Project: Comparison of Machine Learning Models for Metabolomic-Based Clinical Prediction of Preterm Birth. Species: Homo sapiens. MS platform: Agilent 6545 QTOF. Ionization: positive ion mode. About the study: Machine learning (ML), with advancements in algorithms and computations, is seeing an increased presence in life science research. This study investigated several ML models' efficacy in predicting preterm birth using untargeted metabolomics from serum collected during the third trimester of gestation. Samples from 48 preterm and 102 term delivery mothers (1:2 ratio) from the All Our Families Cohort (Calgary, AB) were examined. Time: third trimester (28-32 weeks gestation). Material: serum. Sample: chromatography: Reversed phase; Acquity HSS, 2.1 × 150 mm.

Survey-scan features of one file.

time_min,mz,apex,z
1.66,181.025,8.3e2,-
1.67,260.112,7.8e2,-
1.67,164.052,5.6e2,-
1.68,252.088,6.1e2,-
1.68,200.060,8.7e2,-
1.69,189.073,4.0e3,1
1.69,290.152,1.1e3,-
1.69,167.079,1.0e3,-
1.71,251.135,9.6e2,-
1.71,203.052,1.2e3,-
1.72,150.052,1.6e3,-
1.72,241.067,1.2e3,-
1.72,90.008,6.4e2,-
1.73,203.088,1.1e3,-
1.73,225.123,7.3e2,-
1.73,187.057,3.1e3,1
1.73,88.076,1.1e3,-
1.74,204.123,1.1e3,-
1.74,146.117,8.6e2,-
1.75,153.065,3.9e3,1
1.75,185.078,1.6e3,-
1.75,245.099,1.4e3,-
1.76,152.069,2.1e3,-
1.76,185.041,5.6e2,-
1.77,200.127,1.1e3,-
1.77,213.073,2.2e3,-
1.77,165.063,8.2e2,-
1.78,184.058,3.0e3,1
1.78,162.036,1.5e3,-
1.78,240.083,6.4e2,-
1.79,175.059,3.0e3,1
1.79,237.034,2.1e3,-
1.79,323.064,6.8e2,-
1.79,190.045,1.6e3,-
1.79,181.989,9.3e2,-
1.79,168.035,6.2e2,-
1.80,225.054,7.7e2,-
1.81,275.047,2.1e3,-
1.81,361.076,1.9e3,1
1.81,97.991,1.6e3,-
